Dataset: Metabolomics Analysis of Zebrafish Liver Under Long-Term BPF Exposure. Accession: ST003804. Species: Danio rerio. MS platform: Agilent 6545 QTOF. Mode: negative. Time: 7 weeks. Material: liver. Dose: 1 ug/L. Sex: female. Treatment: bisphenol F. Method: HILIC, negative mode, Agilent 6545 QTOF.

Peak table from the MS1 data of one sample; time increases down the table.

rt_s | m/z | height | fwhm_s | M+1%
17 | 183.0 | 2.7e2 | 8 | -
24 | 246.0 | 3.0e2 | 18 | -
33 | 957.0 | 2.7e2 | 15 | -
36 | 240.9 | 3.9e2 | 4 | -
36 | 105.9 | 2.8e2 | 20 | -
37 | 261.9 | 4.3e2 | 4 | -
38 | 101.0 | 3.9e2 | 16 | -
38 | 279.9 | 3.1e2 | 12 | -
41 | 174.0 | 3.1e2 | 4 | -
44 | 485.1 | 4.2e2 | 14 | -
45 | 136.0 | 3.7e2 | 22 | -
46 | 183.0 | 3.8e2 | 11 | -
46 | 150.0 | 3.2e2 | 18 | -
47 | 210.9 | 3.5e2 | 14 | -
48 | 256.2 | 3.6e2 | 10 | -
51 | 129.1 | 2.8e2 | 10 | -
56 | 383.4 | 3.2e2 | 6 | -
57 | 559.3 | 3.9e2 | 5 | -
57 | 540.3 | 3.5e2 | 4 | -
58 | 871.5 | 3.9e2 | 4 | -
58 | 539.3 | 3.3e2 | 4 | -
59 | 143.1 | 4.3e2 | 5 | -
59 | 354.2 | 4.0e2 | 5 | -
59 | 275.2 | 3.2e2 | 5 | -
60 | 251.2 | 4.0e2 | 7 | -
60 | 536.5 | 3.3e2 | 6 | -
61 | 299.3 | 4.2e2 | 5 | -
61 | 436.2 | 4.1e2 | 4 | -
61 | 298.1 | 3.6e2 | 6 | -
61 | 370.2 | 3.1e2 | 4 | -
62 | 274.1 | 4.0e2 | 5 | -
62 | 205.2 | 3.9e2 | 5 | -
62 | 772.5 | 2.9e2 | 4 | -
62 | 966.0 | 2.8e2 | 9 | -
65 | 862.5 | 3.9e2 | 5 | -
75 | 93.0 | 3.4e2 | 4 | -
78 | 143.0 | 3.8e2 | 4 | -
79 | 89.0 | 3.8e2 | 5 | -
80 | 101.0 | 3.1e2 | 7 | -
80 | 83.0 | 2.8e2 | 7 | -
81 | 214.0 | 2.7e2 | 8 | -
82 | 562.9 | 3.5e2 | 15 | -
83 | 107.9 | 3.3e2 | 13 | -
83 | 346.9 | 2.8e2 | 6 | -
87 | 426.8 | 4.3e2 | 24 | -
88 | 101.0 | 2.9e2 | 8 | -
94 | 284.3 | 3.3e2 | 13 | -
94 | 256.2 | 3.1e2 | 25 | -
97 | 75.0 | 3.3e2 | 7 | -
97 | 428.8 | 3.3e2 | 19 | -
98 | 92.0 | 3.4e2 | 11 | -
100 | 265.1 | 3.1e2 | 11 | -
101 | 818.5 | 4.0e2 | 11 | -
102 | 894.6 | 4.1e2 | 9 | -
102 | 762.5 | 3.8e2 | 7 | -
103 | 790.5 | 3.2e2 | 7 | -
103 | 850.6 | 3.2e2 | 8 | -
103 | 893.6 | 2.4e2 | 8 | -
104 | 199.0 | 4.1e2 | 12 | -
107 | 168.1 | 3.8e2 | 10 | -
107 | 150.0 | 3.7e2 | 81 | -
107 | 381.2 | 3.4e2 | 11 | -
107 | 774.3 | 3.1e2 | 4 | -
108 | 101.0 | 4.1e2 | 25 | -
108 | 966.0 | 3.3e2 | 14 | -
110 | 187.0 | 2.9e2 | 6 | -
113 | 467.3 | 4.2e2 | 4 | -
114 | 256.2 | 3.0e2 | 8 | -
117 | 705.3 | 3.6e2 | 17 | -
118 | 81.0 | 3.7e2 | 13 | -
118 | 632.3 | 2.7e2 | 5 | -
119 | 256.2 | 3.0e2 | 9 | -
121 | 284.3 | 3.8e2 | 88 | -
121 | 137.0 | 3.1e2 | 4 | -
127 | 85.0 | 4.2e2 | 15 | -
129 | 464.1 | 3.9e2 | 7 | -
129 | 318.5 | 3.7e2 | 5 | -
129 | 256.2 | 3.2e2 | 6 | -
130 | 485.1 | 3.0e2 | 15 | -
131 | 232.6 | 4.1e2 | 11 | -
131 | 486.1 | 3.1e2 | 7 | -
133 | 175.0 | 3.6e2 | 8 | -
137 | 101.0 | 3.8e2 | 33 | -
138 | 705.3 | 3.4e2 | 9 | -
138 | 256.2 | 3.3e2 | 12 | -
138 | 339.2 | 2.9e2 | 15 | -
140 | 238.1 | 3.0e2 | 15 | -
142 | 125.9 | 3.2e2 | 12 | -
142 | 485.1 | 3.1e2 | 6 | -
143 | 163.0 | 3.6e2 | 7 | -
144 | 256.2 | 3.8e2 | 12 | -
151 | 232.9 | 3.2e2 | 21 | -
151 | 966.0 | 3.0e2 | 12 | -
154 | 258.0 | 3.8e2 | 11 | -
157 | 147.0 | 3.6e2 | 5 | -
157 | 236.0 | 3.4e2 | 6 | -
162 | 220.1 | 4.1e2 | 12 | -
162 | 256.2 | 3.7e2 | 16 | -
166 | 221.1 | 4.1e2 | 9 | -
167 | 966.0 | 2.9e2 | 25 | -
170 | 448.0 | 4.1e2 | 9 | -
173 | 264.0 | 3.2e2 | 7 | -
175 | 256.2 | 3.1e2 | 10 | -
177 | 256.2 | 3.3e2 | 17 | -
179 | 340.0 | 3.9e2 | 13 | -
179 | 171.1 | 2.9e2 | 11 | -
182 | 232.9 | 3.1e2 | 16 | -
183 | 150.0 | 3.0e2 | 24 | -
188 | 105.9 | 2.8e2 | 18 | -
189 | 279.0 | 2.8e2 | 5 | -
190 | 454.1 | 3.0e2 | 4 | -
191 | 221.1 | 3.0e2 | 8 | -
192 | 297.2 | 4.3e2 | 52 | -
194 | 101.1 | 4.2e2 | 52 | -
195 | 180.0 | 3.2e2 | 17 | -
195 | 232.9 | 3.1e2 | 19 | -
196 | 154.9 | 4.3e2 | 65 | -
196 | 211.0 | 3.3e2 | 5 | -
196 | 256.2 | 3.0e2 | 9 | -
197 | 90.0 | 3.1e2 | 8 | -
197 | 125.9 | 2.7e2 | 10 | -
198 | 239.1 | 2.7e2 | 10 | -
199 | 375.1 | 2.9e2 | 10 | -
201 | 437.2 | 3.9e2 | 4 | -
201 | 208.9 | 3.6e2 | 40 | -
202 | 400.1 | 3.9e2 | 15 | -
206 | 184.1 | 2.6e2 | 10 | -
208 | 250.1 | 3.3e2 | 11 | -
208 | 204.0 | 2.7e2 | 14 | -
209 | 171.0 | 3.9e2 | 10 | -
209 | 85.0 | 2.9e2 | 18 | -
210 | 81.0 | 3.5e2 | 29 | -
211 | 105.9 | 3.0e2 | 81 | -
214 | 125.9 | 2.7e2 | 7 | -
218 | 403.9 | 3.1e2 | 7 | -
219 | 369.1 | 3.5e2 | 31 | -
219 | 216.1 | 3.3e2 | 17 | -
220 | 167.1 | 2.8e2 | 9 | -
222 | 966.0 | 2.7e2 | 15 | -
225 | 80.0 | 3.7e2 | 17 | -
226 | 93.0 | 2.9e2 | 13 | -
228 | 85.0 | 3.9e2 | 16 | -
228 | 184.1 | 3.2e2 | 12 | -
230 | 71.0 | 4.0e2 | 19 | -
230 | 347.0 | 3.7e2 | 7 | -
231 | 136.0 | 3.9e2 | 22 | -
231 | 365.0 | 3.0e2 | 9 | -
233 | 190.0 | 4.2e2 | 23 | -
233 | 81.0 | 3.5e2 | 11 | -
240 | 763.5 | 4.3e2 | 7 | -
241 | 125.9 | 3.3e2 | 23 | -
242 | 295.2 | 3.6e2 | 7 | -
242 | 529.3 | 3.4e2 | 6 | -
247 | 239.1 | 2.8e2 | 14 | -
250 | 101.0 | 3.2e2 | 23 | -
251 | 470.2 | 3.4e2 | 5 | -
255 | 89.0 | 2.9e2 | 9 | -
259 | 537.7 | 4.3e2 | 5 | -
259 | 256.1 | 3.3e2 | 19 | -
261 | 560.9 | 4.2e2 | 169 | -
261 | 131.1 | 3.5e2 | 6 | -
262 | 524.7 | 3.8e2 | 5 | -
262 | 87.0 | 3.0e2 | 13 | -
265 | 293.2 | 2.8e2 | 8 | -
266 | 306.9 | 3.3e2 | 14 | -
268 | 136.0 | 3.1e2 | 10 | -
269 | 343.1 | 4.2e2 | 6 | -
272 | 107.0 | 3.4e2 | 23 | -
275 | 123.9 | 2.7e2 | 7 | -
277 | 87.0 | 2.8e2 | 4 | -
278 | 184.1 | 4.2e2 | 4 | -
279 | 102.1 | 3.2e2 | 7 | -
279 | 140.1 | 2.7e2 | 4 | -
279 | 99.0 | 2.5e2 | 9 | -
280 | 157.1 | 4.2e2 | 17 | -
283 | 75.0 | 2.9e2 | 11 | -
284 | 256.9 | 3.2e2 | 5 | -
287 | 169.1 | 3.8e2 | 8 | -
287 | 87.0 | 3.5e2 | 14 | -
289 | 115.1 | 4.2e2 | 49 | -
289 | 336.9 | 4.0e2 | 8 | -
289 | 146.1 | 4.0e2 | 5 | -
289 | 216.1 | 3.9e2 | 5 | -
290 | 138.0 | 3.5e2 | 6 | -
290 | 560.9 | 3.4e2 | 8 | -
290 | 293.2 | 3.3e2 | 11 | -
291 | 209.0 | 4.3e2 | 17 | -
291 | 189.0 | 3.1e2 | 6 | -
292 | 237.1 | 4.2e2 | 26 | -
292 | 87.0 | 3.4e2 | 8 | -
295 | 157.1 | 3.8e2 | 10 | -
298 | 165.0 | 3.9e2 | 11 | -
298 | 330.9 | 3.2e2 | 5 | -
298 | 136.9 | 2.8e2 | 5 | -
299 | 136.9 | 3.6e2 | 5 | -
299 | 248.1 | 3.2e2 | 7 | -
300 | 111.0 | 3.5e2 | 12 | -
300 | 312.9 | 3.5e2 | 8 | -
300 | 92.9 | 2.9e2 | 7 | -
302 | 288.9 | 3.5e2 | 13 | -
